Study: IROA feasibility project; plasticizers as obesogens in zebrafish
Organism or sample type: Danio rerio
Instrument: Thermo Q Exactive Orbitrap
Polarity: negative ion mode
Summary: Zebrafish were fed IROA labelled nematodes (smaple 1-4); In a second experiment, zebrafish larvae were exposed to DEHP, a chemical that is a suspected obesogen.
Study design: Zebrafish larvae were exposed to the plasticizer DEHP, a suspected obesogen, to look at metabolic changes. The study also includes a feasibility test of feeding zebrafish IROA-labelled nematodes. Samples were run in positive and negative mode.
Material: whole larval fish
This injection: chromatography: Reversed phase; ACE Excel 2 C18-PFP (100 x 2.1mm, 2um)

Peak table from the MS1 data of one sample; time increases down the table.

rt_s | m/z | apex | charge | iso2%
3 | 120.032 | 1.9e5 | - | -
3 | 84.951 | 1.7e5 | - | -
3 | 165.906 | 1.5e5 | - | -
3 | 125.900 | 1.1e5 | - | -
3 | 90.009 | 7.8e4 | - | -
3 | 134.047 | 6.1e4 | - | -
3 | 118.992 | 3.9e4 | - | -
3 | 115.015 | 2.7e4 | - | -
4 | 123.902 | 1.6e5 | - | -
4 | 165.041 | 1.5e5 | - | -
4 | 136.863 | 1.5e5 | - | -
4 | 116.928 | 1.4e5 | - | -
4 | 162.982 | 4.2e4 | - | -
4 | 92.928 | 3.7e4 | - | -
4 | 104.954 | 1.6e5 | - | -
4 | 394.890 | 1.4e5 | - | -
4 | 164.957 | 1.2e5 | - | -
4 | 248.888 | 1.1e5 | - | -
4 | 472.835 | 9.3e4 | - | -
4 | 128.959 | 9.2e4 | - | -
4 | 316.874 | 7.3e4 | - | -
4 | 167.871 | 6.0e4 | - | -
4 | 140.986 | 5.3e4 | - | -
4 | 238.931 | 4.5e4 | - | -
4 | 82.040 | 3.7e4 | - | -
4 | 250.884 | 3.6e4 | - | -
4 | 169.868 | 3.5e4 | - | -
4 | 109.986 | 3.4e4 | - | -
4 | 189.931 | 1.9e5 | - | -
4 | 178.978 | 1.7e5 | - | -
4 | 121.029 | 1.6e5 | - | -
4 | 318.798 | 1.6e5 | - | -
4 | 137.024 | 1.6e5 | - | -
4 | 476.775 | 1.5e5 | - | -
4 | 310.860 | 1.5e5 | - | -
4 | 404.845 | 1.4e5 | - | -
4 | 148.919 | 1.4e5 | - | -
4 | 145.942 | 1.4e5 | - | -
4 | 203.937 | 1.3e5 | - | -
4 | 482.790 | 1.3e5 | - | -
4 | 376.850 | 1.3e5 | - | -
4 | 147.939 | 1.2e5 | - | -
4 | 335.861 | 1.2e5 | - | -
4 | 174.865 | 1.1e5 | - | -
4 | 92.919 | 1.1e5 | - | -
4 | 194.924 | 1.0e5 | - | -
4 | 178.904 | 1.0e5 | - | -
4 | 333.858 | 9.9e4 | - | -
4 | 300.832 | 9.5e4 | - | -
4 | 324.835 | 9.2e4 | - | -
4 | 340.834 | 8.1e4 | - | -
4 | 207.918 | 6.9e4 | - | -
4 | 231.932 | 6.8e4 | - | -
4 | 177.899 | 6.7e4 | - | -
4 | 212.916 | 6.6e4 | - | -
4 | 134.914 | 6.2e4 | - | -
4 | 168.876 | 5.8e4 | - | -
4 | 100.953 | 5.7e4 | - | -
4 | 133.910 | 5.6e4 | - | -
4 | 207.931 | 5.4e4 | - | -
4 | 99.949 | 5.2e4 | - | -
4 | 340.855 | 4.8e4 | - | -
4 | 256.920 | 4.8e4 | - | -
4 | 124.886 | 4.5e4 | - | -
4 | 130.875 | 4.5e4 | - | -
4 | 185.934 | 4.2e4 | - | -
4 | 194.906 | 4.2e4 | - | -
4 | 78.958 | 3.7e4 | - | -
4 | 90.933 | 3.6e4 | - | -
4 | 159.947 | 3.3e4 | - | -
4 | 157.931 | 3.3e4 | - | -
4 | 162.933 | 3.2e4 | - | -
4 | 104.929 | 3.0e4 | - | -
4 | 141.943 | 2.9e4 | - | -
4 | 255.916 | 2.9e4 | - | -
4 | 94.917 | 2.6e4 | - | -
4 | 318.871 | 2.6e4 | - | -
4 | 101.940 | 2.5e4 | - | -
4 | 141.030 | 1.7e5 | - | -
4 | 111.020 | 1.5e5 | - | -
4 | 125.035 | 1.4e5 | - | -
4 | 114.019 | 1.4e5 | - | -
4 | 98.024 | 1.1e5 | - | -
4 | 123.020 | 1.1e5 | - | -
4 | 116.035 | 9.6e4 | - | -
4 | 152.047 | 8.8e4 | - | -
4 | 102.019 | 8.2e4 | - | -
4 | 129.031 | 6.5e4 | - | -
4 | 96.009 | 6.5e4 | - | -
4 | 95.025 | 6.0e4 | - | -
4 | 143.046 | 4.6e4 | - | -
4 | 155.046 | 4.5e4 | - | -
4 | 153.030 | 4.4e4 | - | -
4 | 110.025 | 4.1e4 | - | -
4 | 186.933 | 3.9e4 | - | -
4 | 126.019 | 3.5e4 | - | -
4 | 82.029 | 3.1e4 | - | -
4 | 100.933 | 2.5e4 | - | -
5 | 322.898 | 1.5e5 | - | -
5 | 144.923 | 1.4e5 | - | -
5 | 178.884 | 1.2e5 | - | -
5 | 173.926 | 1.1e5 | - | -
5 | 99.019 | 9.8e4 | - | -
5 | 112.004 | 8.6e4 | - | -
5 | 129.936 | 8.4e4 | - | -
5 | 160.918 | 7.7e4 | - | -
5 | 75.008 | 7.6e4 | - | -
5 | 238.891 | 6.7e4 | - | -
5 | 92.025 | 5.9e4 | - | -
5 | 344.881 | 5.8e4 | - | -
5 | 97.040 | 5.7e4 | - | -
5 | 86.024 | 4.6e4 | - | -
5 | 155.991 | 4.6e4 | - | -
5 | 199.981 | 4.5e4 | - | -
5 | 254.884 | 3.6e4 | - | -
5 | 158.009 | 2.5e4 | - | -
5 | 168.836 | 2.4e4 | - | -
5 | 171.910 | 1.0e5 | - | -
5 | 229.915 | 4.3e4 | - | -
5 | 88.899 | 6.3e4 | - | -
5 | 257.819 | 3.3e4 | - | -
5 | 115.999 | 4.9e4 | - | -
5 | 255.822 | 3.1e4 | - | -
6 | 195.811 | 1.0e5 | - | -
6 | 115.051 | 3.6e4 | - | -
6 | 243.895 | 2.5e4 | - | -
6 | 148.025 | 7.6e4 | - | -
6 | 199.805 | 5.7e4 | - | -
6 | 197.807 | 1.3e5 | - | -
6 | 154.898 | 2.7e4 | - | -
7 | 94.924 | 2.5e4 | - | -
7 | 132.030 | 1.0e5 | - | -
7 | 80.974 | 5.3e4 | - | -
7 | 201.015 | 2.5e4 | - | -
7 | 252.907 | 2.5e4 | - | -
7 | 100.988 | 4.5e4 | - | -
7 | 136.932 | 3.5e4 | - | -
7 | 92.928 | 3.2e4 | - | -
7 | 82.971 | 2.5e4 | - | -
7 | 146.946 | 9.4e4 | - | -
7 | 128.035 | 3.2e4 | - | -
8 | 208.917 | 4.7e4 | - | -
8 | 101.007 | 2.7e4 | - | -
8 | 137.981 | 2.5e4 | - | -
8 | 103.014 | 8.7e4 | - | -
8 | 149.009 | 3.6e4 | - | -
8 | 211.981 | 3.4e4 | - | -
8 | 92.025 | 1.3e5 | 1 | -
8 | 138.031 | 6.6e4 | - | -
9 | 88.965 | 1.1e5 | - | -
9 | 178.957 | 2.6e4 | - | -
9 | 89.075 | 1.5e5 | - | -
10 | 88.899 | 1.3e5 | - | -
11 | 88.902 | 7.7e4 | - | -
11 | 89.076 | 6.3e4 | - | -
11 | 87.008 | 5.3e4 | - | -
12 | 92.025 | 1.2e5 | - | -
12 | 97.004 | 3.4e4 | - | -
12 | 184.970 | 2.5e4 | - | -
13 | 88.899 | 1.1e5 | - | -
14 | 100.988 | 5.1e4 | - | -
14 | 89.075 | 1.8e5 | - | -
15 | 88.901 | 1.1e5 | - | -
16 | 88.965 | 1.2e5 | - | -
16 | 112.989 | 2.5e4 | - | -
17 | 100.988 | 5.2e4 | - | -
18 | 89.075 | 1.2e5 | - | -
18 | 112.999 | 7.7e4 | - | -
18 | 88.899 | 1.1e5 | - | -
18 | 215.010 | 3.8e4 | - | -
18 | 424.921 | 3.7e4 | - | -
18 | 89.010 | 1.3e5 | - | -
20 | 89.075 | 1.2e5 | - | -
20 | 88.901 | 6.5e4 | - | -
21 | 198.936 | 1.3e5 | - | -
21 | 117.986 | 9.7e4 | - | -
22 | 178.984 | 7.2e4 | - | -
22 | 208.947 | 2.5e4 | - | -
22 | 88.899 | 1.0e5 | - | -
22 | 100.988 | 4.9e4 | - | -
22 | 89.077 | 2.9e4 | - | -
24 | 284.917 | 3.8e4 | - | -
24 | 138.965 | 3.4e4 | - | -
25 | 312.942 | 1.5e5 | 1 | -
25 | 172.970 | 3.0e4 | - | -
25 | 89.010 | 1.3e5 | - | -
25 | 148.954 | 3.3e4 | - | -
25 | 88.965 | 1.3e5 | - | -
25 | 418.904 | 9.2e4 | - | -
26 | 134.994 | 7.5e4 | - | -
26 | 201.968 | 7.5e4 | - | -
26 | 100.988 | 5.6e4 | - | -
26 | 176.936 | 9.1e4 | - | -
26 | 118.987 | 3.0e4 | - | -
26 | 89.011 | 8.7e4 | - | -
27 | 89.075 | 1.4e5 | - | -
27 | 88.899 | 1.1e5 | - | -
27 | 100.988 | 4.9e4 | - | -
28 | 224.963 | 3.0e4 | - | -
28 | 100.988 | 5.4e4 | - | -
28 | 221.941 | 2.5e4 | - | -
28 | 89.075 | 1.7e5 | - | -
29 | 88.901 | 1.0e5 | - | -
29 | 259.875 | 2.8e4 | - | -
29 | 111.973 | 2.7e4 | - | -
29 | 128.980 | 6.8e4 | - | -
30 | 84.990 | 1.1e5 | - | -
31 | 196.921 | 5.4e4 | - | -
31 | 100.988 | 5.8e4 | - | -
31 | 96.960 | 5.8e4 | - | -
31 | 98.024 | 3.7e4 | - | -
32 | 133.014 | 4.6e4 | - | -
32 | 186.965 | 7.1e4 | - | -
32 | 83.024 | 6.9e4 | - | -
33 | 160.842 | 1.1e5 | - | -
33 | 162.839 | 1.0e5 | - | -
33 | 197.807 | 7.0e4 | - | -
33 | 232.974 | 6.6e4 | - | -
33 | 314.918 | 6.3e4 | - | -
33 | 195.811 | 6.3e4 | - | -
33 | 205.840 | 5.2e4 | - | -
33 | 207.836 | 5.0e4 | - | -
33 | 132.995 | 4.3e4 | - | -
33 | 190.941 | 3.6e4 | - | -
33 | 164.836 | 3.1e4 | - | -
33 | 199.805 | 3.0e4 | - | -
33 | 270.929 | 2.8e4 | - | -
33 | 196.943 | 2.8e4 | - | -
33 | 278.980 | 2.5e4 | - | -
34 | 148.967 | 1.1e5 | - | -
34 | 204.957 | 8.7e4 | - | -
34 | 230.936 | 7.6e4 | - | -
34 | 204.980 | 5.9e4 | - | -
34 | 298.916 | 5.2e4 | - | -
34 | 100.988 | 4.9e4 | - | -
34 | 164.963 | 4.9e4 | - | -
34 | 420.878 | 2.6e4 | - | -
34 | 218.969 | 2.5e4 | - | -
34 | 89.075 | 1.2e5 | - | -
34 | 222.985 | 2.5e4 | - | -
34 | 256.955 | 1.4e5 | 1 | -
34 | 176.825 | 7.4e4 | - | -
34 | 173.831 | 4.3e4 | - | -
34 | 194.989 | 2.9e4 | - | -
34 | 360.913 | 2.7e4 | - | -
34 | 280.940 | 8.2e4 | - | -
34 | 134.988 | 4.3e4 | - | -
34 | 252.946 | 4.1e4 | - | -
35 | 264.962 | 9.6e4 | 1 | -
35 | 326.756 | 8.1e4 | - | -
35 | 328.752 | 6.8e4 | - | -
35 | 236.968 | 5.5e4 | - | -
35 | 210.950 | 4.5e4 | - | -
35 | 322.760 | 4.4e4 | - | -
35 | 330.751 | 3.8e4 | - | -
35 | 324.757 | 8.0e4 | - | -
35 | 268.927 | 3.8e4 | - | -
35 | 336.953 | 3.6e4 | - | -
35 | 184.958 | 3.3e4 | - | -
35 | 308.931 | 3.2e4 | - | -
35 | 226.928 | 3.2e4 | - | -
35 | 276.915 | 2.7e4 | - | -
35 | 264.942 | 2.4e4 | - | -
35 | 144.945 | 4.5e4 | - | -
35 | 155.979 | 3.6e4 | - | -
35 | 102.989 | 3.5e4 | - | -
35 | 322.941 | 3.0e4 | - | -
35 | 385.876 | 3.0e4 | - | -
35 | 198.904 | 1.7e5 | 1 | 65
35 | 400.901 | 1.5e5 | 1 | -
35 | 271.944 | 1.2e5 | - | -
35 | 532.875 | 7.5e4 | - | -
35 | 398.887 | 6.5e4 | 1 | -
35 | 470.907 | 5.6e4 | 1 | -
35 | 548.852 | 4.8e4 | - | -
35 | 373.892 | 4.7e4 | - | -
35 | 338.930 | 4.3e4 | - | -
35 | 70.998 | 3.9e4 | - | -
35 | 227.915 | 3.9e4 | - | -
35 | 406.913 | 3.3e4 | - | -
35 | 276.954 | 3.2e4 | - | -
35 | 199.969 | 3.1e4 | - | -
35 | 108.989 | 3.0e4 | - | -
35 | 275.908 | 2.9e4 | - | -
35 | 244.964 | 1.8e5 | - | -
35 | 200.919 | 1.7e5 | 1 | 61
35 | 292.945 | 1.6e5 | - | -
35 | 386.940 | 1.5e5 | 1 | 50
35 | 334.786 | 1.2e5 | 1 | 90
35 | 112.940 | 1.2e5 | - | -
35 | 356.923 | 1.2e5 | 1 | -
35 | 304.871 | 1.2e5 | 1 | 62
35 | 442.861 | 1.0e5 | - | -
35 | 316.899 | 9.1e4 | - | -
35 | 444.859 | 8.8e4 | 1 | 73
35 | 238.964 | 7.6e4 | - | -
35 | 114.939 | 7.1e4 | - | -
35 | 264.926 | 6.7e4 | 1 | 28
35 | 274.879 | 6.4e4 | - | -
35 | 276.876 | 6.0e4 | 1 | 71
35 | 516.897 | 5.7e4 | - | -
35 | 324.849 | 5.7e4 | - | -
35 | 245.965 | 5.3e4 | - | -
35 | 342.818 | 4.8e4 | - | -
35 | 332.873 | 4.5e4 | - | -
35 | 228.923 | 4.4e4 | - | -
35 | 384.924 | 4.3e4 | - | -
35 | 528.845 | 3.8e4 | - | -
35 | 308.870 | 3.7e4 | - | -
35 | 517.900 | 3.5e4 | - | -
35 | 382.906 | 3.5e4 | - | -
35 | 428.882 | 3.4e4 | - | -
35 | 282.936 | 3.3e4 | - | -
35 | 292.929 | 3.3e4 | - | -
35 | 256.936 | 3.3e4 | - | -
35 | 446.884 | 2.9e4 | - | -
35 | 514.884 | 2.9e4 | - | -
35 | 278.924 | 2.8e4 | - | -
35 | 396.867 | 2.8e4 | - | -
35 | 202.907 | 2.6e4 | - | -
35 | 316.821 | 2.6e4 | - | -
35 | 570.799 | 2.5e4 | - | -
35 | 636.832 | 2.5e4 | - | -
35 | 280.921 | 2.5e4 | - | -
36 | 284.907 | 1.9e5 | 1 | 59
36 | 110.943 | 1.8e5 | - | -
36 | 312.902 | 1.8e5 | 1 | 69
36 | 328.881 | 1.7e5 | - | -
36 | 150.963 | 1.6e5 | - | -
36 | 434.870 | 1.4e5 | - | -
36 | 178.948 | 1.3e5 | - | -
36 | 128.968 | 1.3e5 | 1 | 57
36 | 188.894 | 1.1e5 | - | -
36 | 416.879 | 1.1e5 | 1 | -
36 | 89.075 | 1.1e5 | - | -
36 | 201.953 | 1.1e5 | 1 | -
36 | 302.873 | 1.0e5 | 1 | -
36 | 190.891 | 9.5e4 | - | -
36 | 168.912 | 9.0e4 | - | -
36 | 310.888 | 8.9e4 | 1 | 68
36 | 330.875 | 8.0e4 | - | -
36 | 524.862 | 6.7e4 | - | -
36 | 344.815 | 6.1e4 | - | -
36 | 530.863 | 5.6e4 | 1 | -
36 | 219.926 | 4.7e4 | - | -
36 | 414.863 | 4.6e4 | - | -
36 | 348.811 | 4.3e4 | - | -
36 | 340.947 | 4.2e4 | - | -
36 | 266.960 | 3.9e4 | - | -
36 | 263.940 | 3.8e4 | - | -
36 | 546.838 | 3.7e4 | - | -
36 | 211.937 | 3.6e4 | - | -
36 | 308.906 | 3.5e4 | - | -
36 | 354.875 | 3.4e4 | - | -
36 | 188.875 | 3.4e4 | - | -
36 | 318.817 | 3.4e4 | - | -
36 | 316.931 | 3.2e4 | - | -
36 | 422.889 | 3.2e4 | - | -
36 | 430.876 | 3.1e4 | - | -
36 | 429.880 | 3.1e4 | - | -
36 | 426.884 | 3.1e4 | - | -
36 | 326.847 | 3.0e4 | - | -
36 | 518.896 | 3.0e4 | - | -
36 | 432.856 | 2.9e4 | - | -
36 | 534.873 | 2.8e4 | - | -
36 | 159.187 | 2.6e4 | - | -
36 | 509.887 | 2.4e4 | - | -
36 | 330.909 | 1.6e5 | 1 | 12
36 | 278.907 | 1.2e5 | 1 | 42
36 | 326.866 | 9.3e4 | - | -
36 | 330.893 | 9.2e4 | - | -
36 | 346.887 | 8.9e4 | - | -
36 | 338.781 | 7.9e4 | - | -
36 | 346.814 | 7.4e4 | - | -
36 | 192.889 | 7.1e4 | - | -
36 | 254.942 | 6.1e4 | - | -
36 | 458.836 | 5.6e4 | - | -
36 | 486.882 | 5.1e4 | - | -
36 | 228.948 | 4.6e4 | - | -
36 | 328.862 | 4.1e4 | - | -
36 | 314.883 | 3.5e4 | - | -
36 | 294.884 | 3.5e4 | - | -
36 | 328.896 | 3.4e4 | - | -
36 | 440.845 | 3.3e4 | - | -
36 | 283.897 | 3.1e4 | - | -
36 | 86.993 | 3.1e4 | - | -
36 | 462.832 | 3.0e4 | - | -
36 | 310.918 | 3.0e4 | - | -
36 | 533.877 | 3.0e4 | - | -
36 | 484.865 | 2.7e4 | - | -
36 | 376.893 | 2.7e4 | - | -
36 | 100.914 | 2.7e4 | - | -
36 | 321.903 | 2.6e4 | - | -
36 | 408.866 | 2.5e4 | - | -
36 | 330.859 | 2.5e4 | - | -
36 | 350.890 | 2.5e4 | - | -
36 | 178.957 | 1.5e5 | - | -
36 | 154.914 | 1.3e5 | 1 | 59
36 | 88.899 | 1.0e5 | - | -
36 | 318.943 | 7.5e4 | - | -
